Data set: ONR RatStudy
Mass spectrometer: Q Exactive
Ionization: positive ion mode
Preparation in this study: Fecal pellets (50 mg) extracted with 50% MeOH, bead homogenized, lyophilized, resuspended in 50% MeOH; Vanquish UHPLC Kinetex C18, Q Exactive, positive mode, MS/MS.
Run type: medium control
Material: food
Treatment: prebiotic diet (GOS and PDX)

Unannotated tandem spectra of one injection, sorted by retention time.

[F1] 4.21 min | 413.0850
75.986|63
109.966|60
201.009|67
280.904|80
285.079|145
288.068|73
303.090|999
321.101|286
349.042|86
367.053|620
368.056|97
385.066|122
397.752|81

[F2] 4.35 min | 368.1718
90.976|36
220.935|11
229.037|12
256.045|19
312.109|106
368.172|999

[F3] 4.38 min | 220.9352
57.070|39
58.066|43
87.044|33
90.977|999
119.049|74
178.123|92

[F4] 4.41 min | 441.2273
58.960|46
62.054|51
76.037|53
83.108|48
90.977|96
104.107|344
105.110|45
159.861|48
184.073|398
441.226|999

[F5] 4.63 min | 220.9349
58.066|72
87.044|40
90.977|999
178.123|78

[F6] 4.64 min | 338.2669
53.084|16
132.879|18
210.022|20
232.929|92
250.937|26
338.266|999

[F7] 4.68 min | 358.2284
79.106|16
80.948|22
90.977|200
118.893|19
220.935|131
288.922|39
358.229|999

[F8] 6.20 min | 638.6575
50.916|34
63.945|34
147.935|44
259.075|43
279.893|40
309.327|449
310.309|999
311.313|175
327.337|234
593.597|175
594.607|70

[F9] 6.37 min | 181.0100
57.935|36
98.961|103
116.972|999
117.980|33
125.972|55
136.087|38
139.098|54
139.988|922
140.082|50
140.996|153
141.066|43
164.082|134

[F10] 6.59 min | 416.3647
150.068|203
151.076|999
152.080|110
164.083|40
177.091|101
191.107|262
192.110|35
205.122|59
416.365|554

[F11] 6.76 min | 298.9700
54.082|37
64.978|53
87.044|40
87.977|283
89.060|200
90.977|617
104.008|228
133.086|59
162.998|999
184.889|90
190.020|162
230.986|71
283.176|75

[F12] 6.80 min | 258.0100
87.977|999
90.977|144
104.008|734
105.004|82
147.014|124
148.009|41
155.964|35
190.020|259
